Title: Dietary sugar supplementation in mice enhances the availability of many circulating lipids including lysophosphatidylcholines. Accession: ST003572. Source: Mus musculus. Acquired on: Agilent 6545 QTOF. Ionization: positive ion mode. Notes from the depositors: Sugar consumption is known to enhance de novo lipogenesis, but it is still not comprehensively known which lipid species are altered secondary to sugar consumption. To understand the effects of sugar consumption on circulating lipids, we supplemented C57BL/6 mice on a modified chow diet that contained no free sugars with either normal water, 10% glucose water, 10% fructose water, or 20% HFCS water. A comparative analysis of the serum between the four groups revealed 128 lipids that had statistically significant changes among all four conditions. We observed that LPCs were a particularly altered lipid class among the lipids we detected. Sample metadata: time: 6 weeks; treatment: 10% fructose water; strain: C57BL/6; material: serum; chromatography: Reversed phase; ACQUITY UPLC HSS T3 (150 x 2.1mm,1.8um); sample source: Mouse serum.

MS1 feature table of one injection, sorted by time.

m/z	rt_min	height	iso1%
1170.2	18.58	3.4e2	-
791.6	18.59	8.0e2	33
689.5	18.60	1.5e3	47
705.5	18.60	3.5e2	-
946.6	18.60	3.0e2	-
773.6	18.60	2.8e2	-
684.6	18.60	7.9e2	54
868.6	18.60	4.8e2	-
369.4	18.61	5.4e2	-
836.6	18.61	5.4e2	-
785.6	18.61	4.3e2	-
283.3	18.63	7.7e2	-
838.6	18.64	3.4e2	-
704.5	18.64	3.1e2	-
374.4	18.65	5.8e2	-
284.3	18.67	2.7e2	-
616.5	18.68	4.5e2	-
242.9	18.69	5.7e2	-
159.0	18.69	3.6e2	-
990.7	18.69	3.2e2	-
429.4	18.70	5.3e2	-
814.6	18.71	1.2e3	55
338.3	18.71	4.5e2	-
761.6	18.71	2.9e2	-
264.9	18.72	3.7e2	-
716.4	18.72	3.3e2	-
730.6	18.74	1.3e3	-
784.6	18.74	5.8e2	-
484.4	18.74	3.6e2	-
774.5	18.74	3.1e2	-
580.4	18.75	6.3e2	47
731.6	18.76	6.4e2	-
748.5	18.76	3.4e2	-
369.4	18.77	5.4e2	-
804.6	18.79	1.3e3	54
756.6	18.79	1.6e3	53
782.6	18.79	5.7e2	-
794.6	18.79	4.8e2	-
1441.1	18.79	4.0e2	94
520.5	18.80	3.7e2	-
607.4	18.82	7.2e2	-
783.7	18.82	3.4e2	-
1325.9	18.84	8.9e2	107
883.4	18.84	2.7e2	-
743.4	18.84	4.4e2	-
770.4	18.85	6.7e2	47
944.7	18.85	5.1e2	62
1363.9	18.86	1.5e3	108
768.6	18.87	8.1e2	-
616.5	18.88	4.3e2	-
177.0	18.88	4.3e2	-
484.4	18.89	3.5e2	-
703.4	18.89	6.6e2	-
661.6	18.90	3.6e2	-
532.5	18.90	3.5e2	-
665.5	18.93	1.1e3	46
589.5	18.93	3.7e2	-
836.6	18.93	3.0e2	-
660.6	18.94	6.5e2	-
566.6	18.94	6.5e2	-
799.7	18.94	5.4e2	-
808.7	18.95	9.1e2	50
588.5	18.95	8.7e2	-
802.6	18.95	3.0e2	-
559.4	18.96	5.1e2	-
610.2	18.96	4.3e2	-
554.5	18.96	2.9e2	-
704.5	18.97	3.2e2	-
805.6	18.98	4.2e2	-
227.0	19.00	4.5e2	-
782.6	19.00	3.7e2	-
288.9	19.01	3.0e2	-
610.5	19.02	7.2e2	-
615.5	19.04	1.8e3	41
283.3	19.04	5.6e2	-
766.6	19.04	9.7e2	-
631.5	19.04	4.8e2	-
159.0	19.04	3.6e2	-
866.7	19.08	1.3e3	49
864.5	19.08	2.7e2	-
844.7	19.09	5.4e2	75
716.4	19.09	4.1e2	-
440.4	19.09	2.9e2	-
283.3	19.10	5.8e2	-
840.7	19.10	5.5e2	-
811.6	19.10	2.9e2	-
848.6	19.11	3.7e2	-
714.6	19.12	1.2e3	56
848.6	19.13	7.0e2	53
780.8	19.13	3.7e2	-
848.5	19.13	9.0e2	55
788.6	19.13	5.9e2	-
891.7	19.13	3.0e2	-
826.6	19.14	1.6e3	57
657.5	19.15	1.0e3	51
638.6	19.16	1.1e3	42
652.6	19.16	4.1e2	-
601.5	19.16	3.7e2	-
264.9	19.17	3.8e2	-
810.6	19.17	3.1e2	-
283.3	19.18	6.3e2	-
369.4	19.18	6.9e2	-
788.6	19.18	5.9e2	-
748.5	19.20	3.6e2	-
573.4	19.21	7.2e2	-
766.6	19.21	5.0e2	-
616.5	19.21	3.5e2	-
159.0	19.23	3.2e2	-
805.6	19.23	3.4e2	-
936.6	19.24	3.7e2	-
779.8	19.27	8.9e2	-
782.6	19.27	5.3e2	-
794.8	19.27	4.3e2	-
714.6	19.28	1.7e3	50
674.6	19.28	8.9e2	65
564.4	19.28	6.3e2	-
796.7	19.28	5.2e2	51
810.6	19.28	3.2e2	-
818.6	19.29	1.5e3	57
793.8	19.29	6.3e2	-
828.7	19.29	6.0e2	-
778.6	19.29	3.3e2	-
783.6	19.29	2.8e2	-
850.7	19.30	1.0e3	56
850.6	19.30	7.5e2	76
824.6	19.31	6.3e2	68
851.6	19.31	4.7e2	-
792.6	19.33	1.2e3	42
741.6	19.33	9.0e2	44
766.6	19.33	4.7e2	-
828.6	19.33	1.4e3	55
220.9	19.35	5.3e2	-
730.6	19.37	4.2e2	-
840.7	19.42	3.7e2	-
715.6	19.42	3.6e2	-
674.6	19.42	3.6e2	-
920.6	19.42	4.7e2	-
893.6	19.43	3.0e2	-
903.7	19.45	6.7e2	62
534.5	19.45	3.2e2	-
802.6	19.46	1.0e3	52
936.6	19.46	3.4e2	-
980.6	19.46	2.9e2	-
848.7	19.47	6.6e2	67
893.6	19.47	3.9e2	-
704.5	19.47	3.5e2	-
743.6	19.47	9.7e2	42
609.6	19.47	3.7e2	-
809.6	19.48	5.5e2	-
603.5	19.48	3.4e2	-
716.4	19.49	3.7e2	-
818.6	19.50	5.3e2	61
823.6	19.50	3.5e2	-
776.6	19.51	2.9e2	-
790.6	19.51	2.8e2	-
787.7	19.52	9.5e2	54
654.7	19.52	6.2e2	-
548.5	19.52	5.4e2	-
732.6	19.52	8.4e2	46
822.6	19.52	6.8e2	-
744.5	19.53	3.9e2	-
892.5	19.53	3.8e2	-
754.6	19.55	4.7e2	-
429.4	19.57	7.4e2	-
430.4	19.57	4.2e2	-
549.4	19.58	4.5e2	-
854.7	19.58	3.5e2	-
808.6	19.59	5.5e2	-
826.6	19.61	8.9e2	-
771.6	19.61	3.9e2	-
804.6	19.62	1.6e3	56
577.4	19.63	5.3e2	-
827.6	19.63	4.7e2	-
766.6	19.64	3.5e2	-
649.5	19.65	4.9e2	-
778.6	19.65	2.9e2	-
528.4	19.67	4.4e2	-
440.4	19.71	3.2e2	-
936.6	19.71	3.0e2	-
792.7	19.71	1.1e3	-
470.4	19.71	4.6e2	-
591.5	19.72	9.3e2	-
890.6	19.72	5.6e2	-
848.6	19.73	1.6e3	52
760.5	19.73	5.2e2	-
780.6	19.73	4.6e2	-
792.7	19.74	1.5e3	61
897.8	19.74	9.8e2	61
900.7	19.74	8.8e2	66
911.8	19.74	5.2e2	66
836.7	19.74	3.3e2	-
917.6	19.75	5.5e2	-
786.6	19.75	3.9e2	-
648.6	19.76	4.4e2	-
781.6	19.76	2.9e2	-
850.6	19.76	2.9e2	-
758.6	19.76	9.0e2	45
885.8	19.76	2.9e2	-
766.7	19.77	9.0e2	-
871.8	19.77	5.7e2	-
891.6	19.77	4.6e2	-
874.6	19.77	4.6e2	-
630.6	19.77	3.4e2	-
927.7	19.79	5.8e2	62
816.7	19.79	3.6e2	-
822.6	19.80	6.9e2	57
815.7	19.80	3.8e2	-
445.4	19.81	1.3e3	38
742.5	19.81	4.8e2	-
767.7	19.81	4.0e2	-
838.7	19.81	3.7e2	-
872.8	19.81	3.6e2	-
430.4	19.81	3.7e2	-
283.3	19.82	7.5e2	-
744.5	19.82	3.0e2	-
612.6	19.83	1.1e3	40
741.5	19.83	9.4e2	-
633.5	19.83	6.0e2	-
429.4	19.83	4.3e2	-
577.5	19.84	4.6e2	-
667.5	19.85	4.4e2	-
716.4	19.85	3.5e2	-
242.9	19.86	4.7e2	-
529.5	19.86	4.3e2	-
596.5	19.86	4.0e2	-
744.5	19.86	3.7e2	-
288.9	19.86	3.6e2	-
620.6	19.89	8.7e2	-
684.2	19.89	7.7e2	-
685.2	19.89	6.0e2	-
659.5	19.91	1.0e3	-
660.5	19.91	7.6e2	-
339.3	19.91	8.3e2	-
220.9	19.91	4.7e2	-
634.6	19.92	3.8e2	-
621.6	19.92	3.8e2	-
603.5	19.94	7.1e2	44
766.6	19.94	2.9e2	-
599.4	19.96	5.9e2	-
594.6	19.96	4.2e2	-
440.4	19.96	3.4e2	-
832.7	19.98	5.8e2	-
604.6	19.98	5.1e2	-
742.5	19.98	4.6e2	-
616.6	19.98	4.5e2	-
150.1	19.99	9.0e2	-
801.7	19.99	8.3e2	60
484.4	20.00	4.7e2	-
632.6	20.00	4.0e2	-
205.1	20.01	1.9e3	14
575.5	20.01	1.3e3	51
402.4	20.01	1.2e3	35
736.6	20.01	6.0e2	-
618.6	20.01	1.1e3	46
680.5	20.01	3.6e2	-
590.5	20.02	4.0e2	-
478.4	20.02	3.5e2	-
737.6	20.03	4.7e2	-
664.5	20.03	3.7e2	-
529.5	20.03	3.2e2	-
370.4	20.05	4.7e2	-
748.5	20.05	3.6e2	-
288.9	20.05	2.9e2	-
868.7	20.06	3.1e2	-
558.5	20.07	6.4e2	-
678.6	20.07	6.0e2	-
283.3	20.07	6.0e2	-
529.5	20.07	5.8e2	-
834.7	20.07	4.8e2	-
563.4	20.08	1.5e3	44
668.6	20.08	1.1e3	-
628.6	20.08	6.4e2	-
369.4	20.10	1.7e3	-
733.7	20.10	3.4e2	-
678.6	20.10	6.0e2	60
646.6	20.10	5.7e2	64
613.5	20.10	5.4e2	-
668.6	20.11	1.1e3	44
808.7	20.11	4.4e2	-
692.6	20.11	3.1e2	-
806.7	20.14	3.8e2	-
685.4	20.14	3.6e2	-
642.6	20.15	4.0e2	-
820.7	20.17	1.5e3	-
846.7	20.17	3.1e2	-
288.9	20.18	4.2e2	-
687.5	20.18	4.2e2	-
601.5	20.20	2.9e2	-
716.4	20.21	3.4e2	-
780.7	20.24	4.3e2	-
836.6	20.25	5.6e2	-
852.7	20.25	3.3e2	-
885.8	20.26	3.6e2	-
242.9	20.29	4.1e2	-
748.5	20.29	3.5e2	-
725.5	20.30	3.7e2	-
760.5	20.30	3.3e2	-
741.5	20.34	4.5e2	-
227.0	20.35	5.9e2	-
625.5	20.35	4.6e2	-
806.7	20.35	3.3e2	-
688.6	20.36	8.8e2	51
1079.9	20.37	9.3e2	87
769.6	20.38	3.5e2	-
221.1	20.38	3.4e2	-
666.6	20.39	6.6e2	-
551.4	20.39	4.9e2	-
662.6	20.41	3.5e2	-
656.6	20.42	4.5e2	-
850.7	20.42	4.2e2	-
782.6	20.42	4.0e2	-
815.7	20.44	1.1e3	53
694.7	20.44	6.8e2	-
760.6	20.44	6.2e2	72
771.6	20.44	4.2e2	-
284.3	20.44	3.2e2	-
615.6	20.45	8.0e2	57
837.7	20.45	4.0e2	-
680.7	20.46	1.5e3	50
695.7	20.46	3.7e2	-
593.6	20.47	9.5e2	46
617.5	20.49	5.3e2	-
624.5	20.54	3.5e2	-
220.9	20.55	3.0e2	-
693.5	20.57	4.3e2	-
672.5	20.59	7.9e2	33
671.5	20.59	1.7e3	35
677.5	20.59	1.6e3	36
666.6	20.60	5.9e2	-
288.9	20.60	4.7e2	-
484.4	20.60	4.3e2	-
579.5	20.64	3.1e2	-
851.7	20.64	2.8e2	-
619.5	20.64	1.4e3	52
902.7	20.64	4.8e2	-
899.8	20.64	4.6e2	-
614.6	20.64	4.3e2	-
794.7	20.66	5.6e2	59
593.5	20.67	6.9e2	43
850.7	20.67	5.4e2	-
658.6	20.67	5.3e2	-
792.6	20.68	4.3e2	-
752.6	20.69	4.9e2	-
242.9	20.69	3.3e2	-
802.6	20.70	9.9e2	58
824.6	20.70	5.8e2	60
716.4	20.71	3.8e2	-
748.5	20.71	2.7e2	-
220.9	20.73	3.5e2	-
283.3	20.74	8.8e2	-
748.5	20.77	3.0e2	-
785.2	20.78	4.1e2	-
288.9	20.79	4.1e2	-
743.6	20.79	3.2e2	-
687.6	20.80	5.7e2	-
722.5	20.80	3.3e2	-
738.6	20.80	3.2e2	-
692.7	20.81	4.0e2	-
686.6	20.83	1.0e3	-
1318.2	20.83	4.5e2	83
793.7	20.83	4.5e2	-
676.6	20.83	4.8e2	-
654.6	20.83	4.3e2	-
604.6	20.84	7.6e2	50
727.6	20.85	1.5e3	68
369.4	20.85	1.0e3	-
792.7	20.86	7.6e2	-
864.5	20.86	3.0e2	-
622.6	20.87	1.6e3	38
709.7	20.87	1.0e3	58
723.7	20.87	4.7e2	70
663.5	20.87	3.5e2	-
603.5	20.88	5.1e2	-
848.5	20.88	4.4e2	-
716.4	20.88	3.3e2	-
806.7	20.88	2.9e2	-
748.5	20.88	2.8e2	-
370.4	20.88	3.6e2	-
729.6	20.88	3.5e2	-
782.7	20.89	4.3e2	-
698.6	20.93	1.1e3	54
242.9	20.93	2.9e2	-
768.7	20.93	1.0e3	53
216.9	20.93	3.3e2	-
703.6	20.94	1.8e3	50
892.5	20.94	4.2e2	-
663.6	20.94	3.6e2	-
484.4	20.98	4.1e2	-
512.5	20.98	4.0e2	-
576.5	20.99	7.7e2	48
597.5	20.99	3.8e2	-
671.6	21.02	3.1e2	-
716.4	21.02	3.2e2	-
808.6	21.05	9.0e2	-
848.7	21.05	4.9e2	-
752.6	21.06	5.3e2	-
624.6	21.07	5.0e2	-
629.5	21.07	1.4e3	-
705.5	21.09	1.2e3	-
672.6	21.09	6.9e2	64
